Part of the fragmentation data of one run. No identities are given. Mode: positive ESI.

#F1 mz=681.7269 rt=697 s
m/z (Th)	abundance
309.1853	11
343.2283	10
351.1761	10
377.2320	9
421.2928	9
423.8019	9
440.8019	10
476.3365	10
504.3367	16
562.3989	12
600.9095	11
642.4213	12
645.6948	10
664.9883	10
678.2357	10
678.6016	10
678.9510	10
681.7253	100

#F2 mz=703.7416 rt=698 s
m/z (Th)	abundance
99.0852	36
166.0996	19
244.1619	17
380.2541	27
388.2584	21
397.9347	16
402.2651	22
457.3196	21
460.3260	22
496.3334	21
611.3685	17
650.8890	18
653.7781	17
670.4594	18
670.7362	24
701.9111	19
702.1779	21
703.7402	100

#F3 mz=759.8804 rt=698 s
m/z (Th)	abundance
117.0952	2
266.1872	2
306.1978	2
380.2563	2
389.2675	3
433.2873	2
438.3038	4
447.3039	2
467.3251	2
489.3327	4
491.3339	2
525.3927	2
576.4078	2
679.4852	3
724.5090	3
740.2006	3
754.9525	2
759.8809	100

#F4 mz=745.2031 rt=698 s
m/z (Th)	abundance
186.1306	8
248.1689	4
380.2669	6
408.2896	4
438.3010	6
467.3448	6
603.4385	5
670.9660	5
693.2394	4
725.5198	37
725.8584	43
726.1909	24
726.5374	11
726.8702	8
727.1885	6
741.1900	5
741.5287	7
745.2014	100

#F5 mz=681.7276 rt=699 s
m/z (Th)	abundance
145.0368	9
302.7843	9
331.1921	10
379.2403	10
395.7657	9
407.2779	9
419.2726	10
426.9418	10
446.8174	9
453.3081	13
461.8157	12
507.6708	9
622.9173	9
657.7919	9
678.4720	20
678.7354	9
678.9664	9
681.7285	100

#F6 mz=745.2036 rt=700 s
m/z (Th)	abundance
175.1397	4
409.2806	5
438.3109	3
439.1938	3
447.3138	6
496.3470	5
497.3409	5
525.3668	4
563.3996	4
699.9924	3
703.9938	7
725.5181	19
725.7559	4
725.8583	23
726.1946	13
726.5197	10
737.5251	3
745.2036	100

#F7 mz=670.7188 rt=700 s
m/z (Th)	abundance
151.0877	18
328.2031	11
409.1819	11
461.6849	11
512.3535	16
526.8726	11
539.3669	11
581.0587	11
603.4239	11
609.4041	12
627.4557	11
628.7411	11
632.9604	11
664.0784	11
667.4370	21
667.9771	11
668.4418	12
670.7164	100

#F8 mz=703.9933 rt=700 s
m/z (Th)	abundance
150.0936	17
158.9729	22
410.3409	14
455.2955	16
466.3269	14
467.8279	15
482.9272	15
525.8692	16
555.3757	18
670.0910	16
670.4786	21
678.6971	16
683.2052	15
699.5874	17
699.6453	21
700.5237	16
702.1242	15
703.9887	100

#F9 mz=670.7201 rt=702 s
m/z (Th)	abundance
158.9677	9
347.2055	8
359.2095	6
391.9303	6
405.2698	11
445.3430	7
475.8274	9
482.3270	7
525.8620	7
534.8739	7
542.8992	7
569.8764	6
656.9653	7
666.9237	7
667.4221	9
668.2230	6
668.4231	9
670.7234	100

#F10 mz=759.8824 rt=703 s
m/z (Th)	abundance
115.0824	1
233.1859	2
380.2583	1
402.2768	1
409.2861	2
431.3019	3
431.3682	1
438.8076	2
447.3058	2
460.3140	2
460.8152	2
467.3270	2
489.3462	3
496.3423	2
518.3658	3
547.3817	1
679.4889	2
759.8829	100

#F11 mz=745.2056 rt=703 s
m/z (Th)	abundance
351.7451	2
380.2612	2
389.2621	2
409.2853	2
438.2982	2
438.8018	3
447.3106	2
467.3224	3
496.3467	2
505.3539	2
525.3686	2
525.8745	2
583.4138	2
725.5197	6
725.8616	7
726.1961	2
737.5302	2
745.2065	100

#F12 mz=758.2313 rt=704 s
m/z (Th)	abundance
99.0846	44
117.0952	41
344.2256	37
409.2779	48
431.2963	87
433.2962	58
467.3272	40
489.3356	59
491.3377	45
496.8435	46
505.3556	44
518.3639	44
525.3696	100
546.3926	38
547.8885	44
691.9906	39
737.5253	49
754.8784	51

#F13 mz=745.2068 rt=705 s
m/z (Th)	abundance
380.2592	2
389.2686	2
409.7809	1
437.3095	1
438.3022	3
438.8046	2
447.3085	2
467.3281	3
467.8329	1
496.3439	2
505.3605	1
554.3936	1
554.8920	1
583.4094	2
725.5236	2
725.8591	2
737.5366	2
745.2062	100

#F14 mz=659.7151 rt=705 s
m/z (Th)	abundance
299.6969	9
309.1696	8
351.2376	9
357.7317	8
388.2527	8
426.3086	10
438.3078	8
463.2935	13
475.3295	15
533.3690	9
541.7069	8
590.4182	9
627.4452	8
642.9693	9
655.0787	10
656.6927	8
656.9618	11
659.7169	100

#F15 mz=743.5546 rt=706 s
m/z (Th)	abundance
351.2353	40
380.2602	63
409.2817	61
438.3047	79
438.8076	41
447.3085	100
467.3276	69
496.3506	49
496.8489	53
505.3595	46
525.3647	43
554.8951	53
563.3959	58
679.4844	63
737.5272	42
738.5297	63
740.2676	59
740.5277	55

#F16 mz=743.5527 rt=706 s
m/z (Th)	abundance
175.1380	34
380.2606	59
389.2643	40
409.2793	51
438.3027	100
447.3117	52
467.3240	56
495.3418	39
496.3475	61
496.8469	45
505.3530	55
525.3682	72
525.8766	39
554.4005	44
621.4412	36
737.5341	53
740.2621	34
740.5219	55

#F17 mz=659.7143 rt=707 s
m/z (Th)	abundance
186.1309	8
221.0102	10
263.1702	7
331.2157	8
402.2711	10
408.2663	8
410.2853	8
446.3016	7
467.3587	8
468.3074	8
487.4648	8
489.8335	8
497.3419	8
523.2657	8
583.4133	13
591.4279	7
599.5343	8
659.7156	100

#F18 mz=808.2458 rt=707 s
m/z (Th)	abundance
511.8492	8
583.9338	8
591.4294	12
678.9988	9
729.5380	8
740.5060	8
744.8633	11
745.1813	8
759.5439	43
759.6407	8
759.7355	9
759.8787	33
760.2129	35
760.5459	22
760.8715	12
761.2328	7
802.9773	7
808.2509	100

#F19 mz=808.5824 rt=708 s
m/z (Th)	abundance
313.2035	9
368.3600	6
467.3199	8
505.3568	7
533.3751	10
533.9932	6
679.4841	10
744.8567	15
745.2095	6
745.5515	7
759.4119	7
759.5477	15
759.8792	22
760.2219	20
760.5369	17
760.8922	9
803.8957	7
808.5818	100

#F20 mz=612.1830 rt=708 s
m/z (Th)	abundance
87.0587	44
158.9713	50
174.9927	54
175.0111	48
223.1488	50
283.1080	50
343.2377	100
388.7266	47
423.1904	52
424.7869	48
431.2895	48
443.9695	48
548.8696	46
549.3727	45
554.3932	46
571.3534	55
610.4210	47
612.1794	71

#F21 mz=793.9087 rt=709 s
m/z (Th)	abundance
233.1822	7
247.8330	6
303.1239	6
400.7971	7
447.3187	7
482.3340	9
489.3363	8
627.4301	7
721.0785	6
740.5368	6
744.8734	16
745.2053	64
745.5391	33
745.8690	21
746.0460	8
746.2091	8
746.8903	12
793.9044	100

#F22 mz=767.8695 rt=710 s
m/z (Th)	abundance
158.9714	14
291.1748	8
294.9627	9
451.2879	9
576.9171	9
696.9777	8
714.0278	8
725.5121	8
726.8232	8
729.0117	13
744.0806	9
744.8701	88
745.2047	100
745.5357	65
745.8669	36
746.2079	18
764.5434	13
765.5362	8

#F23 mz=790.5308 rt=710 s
m/z (Th)	abundance
157.1287	9
366.2606	7
409.2779	8
409.7836	9
424.2841	10
569.3995	8
690.8610	8
721.0731	9
744.8722	80
745.2062	100
745.2948	8
745.5388	92
745.7192	9
745.8707	46
746.2010	17
746.5707	12
746.8890	12
768.5471	8

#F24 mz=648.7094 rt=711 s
m/z (Th)	abundance
117.1009	12
247.9396	12
294.9561	11
322.2278	11
345.2094	24
373.2471	19
376.2815	12
419.9701	11
438.7367	12
453.3177	13
463.3192	18
489.3235	11
526.9059	12
532.3594	11
533.3644	12
569.3978	12
645.1893	13
648.7096	100

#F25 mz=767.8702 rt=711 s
m/z (Th)	abundance
158.9738	10
380.2602	8
605.4244	7
725.8530	8
731.8760	7
744.8732	92
744.9529	9
745.0061	8
745.2021	100
745.5369	76
745.7866	11
745.8773	49
746.2269	9
763.8744	8
765.5514	11
765.7748	9
766.0463	13
766.2774	10

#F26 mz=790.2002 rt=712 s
m/z (Th)	abundance
115.0810	7
172.1157	5
257.8376	5
496.3491	8
539.3636	6
554.3890	10
569.3962	6
692.0273	5
744.1224	6
744.3958	6
744.8759	54
745.2064	100
745.3031	5
745.5421	62
745.8746	44
746.2032	10
746.5379	6
746.8458	5

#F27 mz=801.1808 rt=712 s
m/z (Th)	abundance
144.8984	11
158.9674	14
475.3220	19
504.8586	11
637.4413	12
744.8701	96
745.2081	100
745.4627	11
745.5410	95
745.8067	11
745.8710	47
746.2043	26
754.5514	15
759.5515	11
759.6166	11
759.8710	27
766.8553	11
786.5735	11

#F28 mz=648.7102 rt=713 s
m/z (Th)	abundance
226.1347	6
327.2414	13
328.7148	6
373.2495	6
395.2663	8
395.7590	6
403.7603	6
409.2781	6
410.7771	6
449.3127	6
468.8259	6
489.3375	7
515.0803	6
540.3738	7
583.4350	6
612.9516	6
646.7256	8
648.7125	100

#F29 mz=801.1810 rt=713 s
m/z (Th)	abundance
104.9926	11
158.9690	21
696.9838	10
744.6503	12
744.8687	75
745.2052	100
745.3488	13
745.5406	83
745.8735	34
746.2012	14
746.5422	12
759.5510	25
759.8763	23
763.4628	10
778.8951	14
779.2023	17
779.5585	13
799.5511	13

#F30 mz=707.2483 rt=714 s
m/z (Th)	abundance
109.0293	22
186.1228	21
191.1357	19
219.8028	19
233.1826	21
259.1800	21
331.6996	24
435.9593	18
450.9630	20
496.3391	25
512.3726	19
519.7474	24
524.4033	19
529.3652	20
569.5256	19
681.9705	20
702.3469	18
707.2462	100

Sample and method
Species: Mus musculus
Instrument: maXis
Run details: treatment stage: Treatment; time: day of treatment: d5; material: feces; method: C18 reverse phase, positive ESI LC-MS/MS; treatment: 3SL in drinking water
